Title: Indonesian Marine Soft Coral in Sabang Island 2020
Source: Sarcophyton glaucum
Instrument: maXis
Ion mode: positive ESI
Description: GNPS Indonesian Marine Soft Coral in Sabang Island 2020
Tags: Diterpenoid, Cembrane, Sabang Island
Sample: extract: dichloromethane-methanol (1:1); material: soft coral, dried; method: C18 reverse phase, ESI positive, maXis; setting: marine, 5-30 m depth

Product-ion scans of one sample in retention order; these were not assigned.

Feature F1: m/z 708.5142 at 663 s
<peaks>
551.3268=100
607.3904=94
495.2625=92
663.4550=77
608.3944=41
664.4587=40
552.3289=40
496.2658=31
439.1978=18
609.3945=9
665.4594=9
553.3356=7
497.2686=5
440.2008=4
708.5112=2
383.1306=2
666.4608=2
</peaks>

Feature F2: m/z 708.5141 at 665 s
<peaks>
551.3273=100
607.3909=99
495.2617=92
663.4533=80
608.3935=47
664.4575=40
552.3304=37
496.2667=29
439.1985=17
609.3991=8
665.4650=7
553.3358=5
440.2033=5
497.2656=4
708.5074=2
200.9301=2
706.4836=2
383.1332=2
</peaks>

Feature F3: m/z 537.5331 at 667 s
<peaks>
282.2659=100
281.2808=18
299.2935=18
283.2695=15
300.3008=4
537.5377=3
264.2540=2
284.2742=2
</peaks>

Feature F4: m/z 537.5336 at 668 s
<peaks>
282.2663=100
283.2695=23
299.2931=19
281.2807=14
300.2957=5
537.5344=3
284.2730=2
264.2525=1
</peaks>

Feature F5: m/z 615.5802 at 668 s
<peaks>
615.5802=100
559.5184=7
613.5533=2
613.4980=2
205.0316=1
560.5204=1
613.4325=1
229.0294=1
358.2806=1
311.1302=1
226.9371=1
252.1065=1
613.3430=1
613.6404=1
369.1962=1
259.1155=1
341.2028=1
551.0093=1
</peaks>

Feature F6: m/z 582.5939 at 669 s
<peaks>
282.2661=100
299.2948=44
281.2826=21
283.2688=20
537.5367=14
580.6380=9
300.2965=8
538.5399=6
324.3557=2
284.2664=2
254.2295=2
579.6691=2
580.5870=2
296.3235=1
449.2148=1
297.3242=1
352.3844=1
579.5869=1
</peaks>

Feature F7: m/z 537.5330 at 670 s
<peaks>
282.2659=100
283.2681=23
299.2925=22
281.2799=19
300.2965=6
537.5319=5
264.2544=4
284.2790=3
256.2478=2
535.2958=1
200.9334=1
226.9345=1
123.0166=1
</peaks>

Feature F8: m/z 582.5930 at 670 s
<peaks>
282.2665=100
281.2803=30
580.6439=28
283.2702=26
299.2935=26
537.5345=11
538.5374=10
300.2903=7
579.6531=5
324.3477=4
352.3919=4
296.3250=3
284.2693=3
158.9409=3
580.3002=3
301.2968=3
209.0564=3
310.3150=3
</peaks>

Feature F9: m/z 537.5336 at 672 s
<peaks>
282.2659=100
283.2684=24
299.2924=21
281.2822=12
300.2924=8
537.5319=5
535.3141=4
231.0443=3
264.2527=3
256.2465=3
211.0754=3
284.3228=2
333.1637=2
158.9403=2
335.1711=2
167.0094=2
123.0117=2
251.1086=2
</peaks>

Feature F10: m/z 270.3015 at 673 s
<peaks>
270.3011=100
186.1995=49
226.2362=13
187.2044=11
227.2411=7
102.0951=6
204.0419=4
83.0510=3
254.2342=3
69.0341=3
256.2553=3
172.0730=2
211.1911=2
</peaks>

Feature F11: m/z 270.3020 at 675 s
<peaks>
270.3004=100
186.2001=41
226.2356=15
227.2392=8
184.1834=4
228.1321=3
148.0632=3
187.2081=3
102.0975=2
230.1264=2
268.2497=2
204.0375=2
97.0686=2
</peaks>

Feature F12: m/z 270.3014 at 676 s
<peaks>
270.3011=100
186.2000=33
226.2365=14
227.2362=3
187.2011=3
268.2498=3
185.1873=2
67.0175=2
102.0965=2
184.1821=2
</peaks>

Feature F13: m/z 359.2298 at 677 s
<peaks>
359.2309=100
357.1971=32
90.9454=6
158.9387=4
235.0728=3
299.1410=3
231.1186=3
</peaks>

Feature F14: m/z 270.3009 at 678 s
<peaks>
270.3013=100
186.2011=26
226.2346=14
83.0518=5
227.2333=4
184.1854=3
187.2051=3
268.2474=3
102.1038=2
135.0530=2
254.2335=2
</peaks>

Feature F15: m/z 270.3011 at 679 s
<peaks>
270.3015=100
186.2002=34
226.2353=14
97.0707=6
187.2034=5
114.0978=3
102.0964=3
184.1859=3
204.0417=3
230.1202=2
254.2304=2
83.0532=2
227.2410=2
139.0116=2
</peaks>

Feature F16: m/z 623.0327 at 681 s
<peaks>
623.0308=100
540.0032=90
558.0157=32
477.9823=28
393.9613=18
475.9899=18
415.9623=15
413.9681=12
455.9807=11
541.0054=7
457.9799=7
373.9586=6
311.9337=6
331.9426=6
289.9291=6
351.9503=5
621.4370=5
395.9639=5
</peaks>

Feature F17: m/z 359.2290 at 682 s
<peaks>
359.2295=100
357.1927=15
315.1799=6
90.9451=6
158.9383=4
241.1466=4
357.1585=3
173.1046=3
</peaks>

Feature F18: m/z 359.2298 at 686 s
<peaks>
359.2300=100
357.1938=24
90.9425=8
341.1967=4
339.1804=4
188.9941=4
115.9354=4
</peaks>

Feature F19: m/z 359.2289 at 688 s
<peaks>
359.2303=100
357.1957=18
</peaks>

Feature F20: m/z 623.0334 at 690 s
<peaks>
623.0306=100
540.0026=77
558.0146=29
477.9816=18
393.9633=13
475.9900=12
541.0040=11
455.9808=11
415.9662=10
289.9304=7
351.9489=7
413.9668=7
457.9798=7
331.9446=6
269.9218=5
300.3136=5
329.9484=5
395.9552=4
</peaks>

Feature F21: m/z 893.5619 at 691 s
<peaks>
539.2397=100
540.2448=40
893.5628=24
615.2595=20
616.2640=7
541.2425=5
583.2273=3
889.6673=3
614.2495=2
538.2391=2
617.2587=2
542.2295=2
341.2028=2
891.7270=1
570.2623=1
890.1680=1
</peaks>

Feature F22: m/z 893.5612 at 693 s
<peaks>
539.2400=100
540.2436=39
893.5590=37
615.2566=26
616.2636=11
614.2498=6
541.2484=5
617.2657=3
890.1708=3
583.2269=3
542.2239=2
570.2486=2
889.6613=2
760.6196=2
303.0689=1
891.1593=1
258.1673=1
615.4033=1
</peaks>

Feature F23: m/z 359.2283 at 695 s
<peaks>
359.2298=100
357.1917=16
90.9431=11
187.0158=4
357.1602=4
357.2489=4
</peaks>

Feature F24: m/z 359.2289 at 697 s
<peaks>
359.2309=100
357.1967=27
187.0162=5
195.0967=5
205.0965=5
315.1355=5
231.0681=4
</peaks>

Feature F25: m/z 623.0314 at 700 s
<peaks>
623.0328=100
540.0055=66
477.9843=27
558.0162=20
455.9886=14
393.9662=13
475.9856=12
331.9397=9
415.9656=9
329.9504=6
413.9705=6
541.0070=5
351.9504=5
395.9616=5
353.9443=5
416.9523=5
354.9423=4
606.6186=4
</peaks>

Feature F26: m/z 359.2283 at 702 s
<peaks>
359.2307=100
357.2006=13
90.9454=7
226.9334=5
158.9395=5
121.0713=5
268.2842=4
</peaks>

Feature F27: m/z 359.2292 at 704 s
<peaks>
359.2304=100
357.1948=24
357.1533=11
158.9402=10
90.9449=9
91.0194=5
64.9408=4
315.1874=4
</peaks>

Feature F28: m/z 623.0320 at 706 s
<peaks>
623.0325=100
540.0040=79
558.0155=23
477.9816=21
393.9647=19
455.9810=17
475.9926=14
289.9314=9
300.3162=7
413.9743=7
311.9320=7
478.9774=7
540.9963=6
269.9220=6
619.4489=6
125.9656=6
349.9527=5
415.9648=5
</peaks>

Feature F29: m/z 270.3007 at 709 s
<peaks>
270.3009=100
186.2006=22
226.2365=18
254.2307=5
187.2048=4
227.2413=4
184.1884=4
102.0951=3
97.0699=3
268.2535=2
230.1224=2
</peaks>

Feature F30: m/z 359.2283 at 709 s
<peaks>
359.2295=100
357.1923=32
90.9444=8
357.1569=4
109.0722=4
</peaks>

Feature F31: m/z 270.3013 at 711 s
<peaks>
270.3009=100
186.2003=31
226.2364=18
114.0981=5
102.0958=4
268.2527=4
204.0370=3
83.0510=3
158.1641=2
227.2357=2
173.0447=2
184.1847=2
187.2009=2
123.0540=2
85.0700=2
</peaks>

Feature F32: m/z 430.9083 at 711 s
<peaks>
158.9405=100
226.9342=61
90.9442=32
429.2667=28
428.2997=21
368.1797=12
428.2154=10
429.2112=10
373.1804=9
179.0856=7
429.3711=7
375.2079=7
369.1656=6
182.9469=6
295.0832=6
108.9588=6
275.1087=5
387.2285=5
</peaks>

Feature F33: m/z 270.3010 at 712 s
<peaks>
270.3022=100
186.2014=38
226.2354=16
184.1852=5
187.2038=5
254.2325=4
268.2506=4
97.0708=3
211.0724=2
158.1656=2
204.0414=2
227.2404=2
142.1315=2
103.0983=2
</peaks>

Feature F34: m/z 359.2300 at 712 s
<peaks>
359.2305=100
357.1943=19
90.9434=9
158.9417=7
301.1965=4
175.0906=4
123.0565=4
</peaks>

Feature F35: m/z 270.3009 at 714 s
<peaks>
270.3010=100
186.2003=29
226.2361=15
187.2042=5
268.2525=4
102.0969=3
69.0321=3
139.1190=2
184.1837=2
204.0402=2
83.0533=2
</peaks>

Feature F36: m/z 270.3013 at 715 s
<peaks>
270.3004=100
186.2010=31
226.2365=26
227.2407=5
230.1193=4
268.2452=4
187.2052=4
184.1840=4
102.0944=4
83.0477=3
204.0420=3
254.2348=2
134.9754=2
251.1337=2
</peaks>

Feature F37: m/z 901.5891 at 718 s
<peaks>
591.2599=100
592.2651=45
623.2845=43
901.5909=35
624.2938=16
622.2806=16
563.2621=14
531.2429=14
870.5693=13
869.5631=13
559.2356=10
564.2646=9
593.2615=7
590.2603=5
625.2957=5
532.2346=5
560.2346=4
575.2621=4
</peaks>

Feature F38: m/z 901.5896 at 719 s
<peaks>
591.2579=100
623.2877=49
592.2618=44
901.5928=43
624.2871=17
869.5635=17
563.2661=16
622.2845=13
870.5671=12
559.2353=12
531.2441=10
532.2397=6
593.2639=6
564.2706=5
590.2603=4
575.2714=3
899.6604=2
625.2903=2
</peaks>

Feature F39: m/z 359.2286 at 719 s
<peaks>
359.2297=100
357.1896=28
90.9440=8
91.0229=5
315.1641=5
115.9332=4
357.1363=4
</peaks>

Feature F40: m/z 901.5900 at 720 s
<peaks>
591.2585=100
901.5880=40
623.2869=35
592.2626=30
563.2647=15
622.2784=12
869.5661=12
624.2907=12
559.2342=11
870.5632=10
593.2692=8
531.2355=7
564.2679=4
899.6985=4
590.2567=3
226.9332=3
515.2400=3
594.2728=3
</peaks>

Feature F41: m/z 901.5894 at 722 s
<peaks>
591.2599=100
623.2838=57
901.5894=46
592.2638=43
869.5637=23
624.2930=21
563.2688=19
622.2814=13
559.2311=12
531.2322=11
870.5630=10
593.2688=10
564.2670=8
625.2819=5
532.2440=4
590.2444=4
226.9336=4
575.2651=4
</peaks>

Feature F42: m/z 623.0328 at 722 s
<peaks>
623.0325=100
540.0031=78
558.0149=33
477.9838=27
475.9892=18
393.9630=16
455.9853=16
331.9413=10
351.9543=10
415.9684=9
541.0082=8
413.9741=8
457.9770=5
289.9304=5
478.9909=5
356.3406=5
274.9209=5
311.9374=5
</peaks>

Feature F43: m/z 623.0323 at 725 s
<peaks>
623.0315=100
540.0043=79
477.9886=26
558.0154=23
393.9638=19
541.0048=12
475.9894=12
415.9668=12
413.9725=11
331.9439=10
455.9882=9
351.9477=9
395.9550=6
289.9283=5
158.9403=5
226.9337=5
290.9123=5
333.9398=4
</peaks>

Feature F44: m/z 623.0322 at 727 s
<peaks>
623.0316=100
540.0042=85
477.9843=31
558.0128=29
455.9831=17
475.9867=17
393.9638=15
331.9429=11
413.9686=10
541.0073=8
415.9671=8
457.9728=6
289.9327=6
351.9521=6
353.9477=6
559.0146=5
333.9413=5
267.9302=4
</peaks>

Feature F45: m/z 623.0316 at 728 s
<peaks>
623.0320=100
540.0033=76
477.9849=25
558.0172=24
475.9887=18
393.9628=15
455.9808=12
413.9702=9
541.0057=9
415.9665=8
331.9443=6
351.9519=6
289.9286=5
457.9803=4
353.9489=4
292.9163=3
</peaks>

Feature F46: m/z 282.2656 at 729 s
<peaks>
240.2520=100
282.2655=27
241.2547=15
109.0697=13
95.0527=12
156.1480=11
115.9358=9
90.9443=8
184.1860=8
69.0353=6
97.0683=6
100.0831=5
126.1008=5
83.0541=5
128.1175=5
111.0837=5
240.1226=4
242.2517=4
</peaks>

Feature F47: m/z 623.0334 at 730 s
<peaks>
623.0326=100
540.0035=90
558.0148=29
477.9843=28
475.9899=21
455.9833=15
393.9651=13
415.9653=11
541.0050=10
331.9435=9
413.9701=8
351.9530=8
289.9313=6
457.9811=6
290.9147=5
478.9853=4
395.9612=4
</peaks>

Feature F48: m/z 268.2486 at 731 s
<peaks>
226.2343=100
186.2007=71
227.2381=17
268.2521=9
102.0963=8
123.0899=7
184.1873=7
114.1005=6
207.1958=5
83.0525=5
128.1160=5
97.0684=5
100.0823=5
224.2200=5
187.2023=4
109.0711=4
86.0638=4
156.1483=3
</peaks>

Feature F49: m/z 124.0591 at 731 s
<peaks>
124.0587=100
83.0266=20
107.0305=10
95.0269=4
84.0321=3
108.0364=3
</peaks>

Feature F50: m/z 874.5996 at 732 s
<peaks>
207.9788=100
874.5991=40
667.6041=30
668.6066=15
787.5686=12
226.9334=8
120.9375=7
872.5787=6
689.5861=6
788.5737=5
690.5857=4
208.9824=4
669.6080=3
707.5919=3
665.5875=3
429.2711=3
362.9158=3
430.9068=2
</peaks>

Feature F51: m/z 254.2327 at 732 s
<peaks>
212.2187=100
213.2222=21
254.2316=16
95.0530=10
126.1010=8
97.0693=8
83.0512=7
128.1153=7
137.1063=6
100.0815=4
86.0642=4
111.0860=4
172.0640=4
81.0349=3
109.0711=3
193.1748=3
184.8679=3
210.2039=3
</peaks>

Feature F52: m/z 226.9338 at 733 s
<peaks>
184.1843=100
90.9442=30
148.0613=29
185.1868=29
124.0592=21
97.0691=13
128.1169=12
116.9429=10
109.0725=8
114.0982=8
149.0586=7
130.9303=7
111.0861=7
158.9402=6
107.0306=6
72.0432=6
100.0813=6
189.0927=6
</peaks>

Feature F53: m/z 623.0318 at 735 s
<peaks>
623.0317=100
540.0038=76
477.9862=28
558.0152=23
455.9817=16
393.9620=15
475.9896=14
413.9701=10
415.9664=9
541.0054=8
331.9430=7
351.9506=6
457.9778=5
289.9276=4
</peaks>

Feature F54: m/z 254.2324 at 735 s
<peaks>
212.2186=100
254.2331=22
213.2239=16
115.9341=14
83.0517=9
233.8820=8
174.8398=8
228.8766=7
202.8523=6
211.8622=6
210.8614=6
137.1052=5
81.0352=5
95.0579=5
155.9505=5
213.0984=5
131.0383=4
</peaks>

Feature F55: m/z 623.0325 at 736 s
<peaks>
623.0322=100
540.0038=83
477.9853=29
558.0143=26
393.9626=18
475.9886=17
455.9822=16
415.9658=13
541.0057=10
413.9716=9
331.9433=9
351.9505=5
289.9300=5
457.9774=5
395.9569=4
</peaks>

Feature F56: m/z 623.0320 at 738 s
<peaks>
623.0317=100
540.0040=81
477.9854=30
558.0150=26
393.9627=17
475.9901=17
455.9828=16
413.9712=12
415.9657=12
331.9435=10
541.0083=8
351.9504=7
289.9295=5
457.9801=5
353.9471=5
269.9232=4
</peaks>

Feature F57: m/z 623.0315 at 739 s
<peaks>
623.0319=100
540.0038=91
477.9853=34
558.0153=27
393.9627=20
475.9896=17
455.9837=17
541.0065=12
415.9654=11
413.9710=11
331.9435=10
351.9517=8
289.9311=6
457.9786=6
478.9841=4
353.9461=4
290.9139=4
291.9262=4
</peaks>

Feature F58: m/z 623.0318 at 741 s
<peaks>
623.0317=100
540.0035=86
477.9857=33
558.0152=29
475.9902=20
393.9632=19
455.9829=17
413.9695=12
415.9670=12
331.9433=10
541.0067=9
351.9505=8
289.9299=6
457.9784=6
269.9220=5
478.9819=4
353.9478=4
291.9281=4
</peaks>

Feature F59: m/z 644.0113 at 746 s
<peaks>
644.0107=100
325.2017=15
248.8834=9
250.9262=9
327.2248=6
230.8722=6
602.0183=5
246.8485=5
174.8749=4
622.0322=4
342.2079=3
442.8918=3
419.1687=3
603.9067=3
629.1514=3
357.1611=3
498.4580=3
568.2695=3
</peaks>

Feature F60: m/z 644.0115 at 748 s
<peaks>
644.0069=100
327.2155=23
232.9158=9
328.2260=8
622.0276=7
230.8712=6
226.8746=6
214.8998=6
325.1985=5
248.8867=5
206.9104=5
341.1960=5
462.7570=5
266.8945=5
339.1704=5
540.2476=5
326.2109=5
441.2232=4
</peaks>

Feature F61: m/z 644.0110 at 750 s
<peaks>
644.0106=100
327.2174=15
325.2012=10
248.8820=8
622.0334=7
602.0179=7
326.2072=6
214.8963=6
282.8702=5
230.8726=5
266.8987=4
494.7820=4
343.9586=4
519.6777=4
251.0620=3
343.2250=3
296.0025=3
217.8574=3
</peaks>
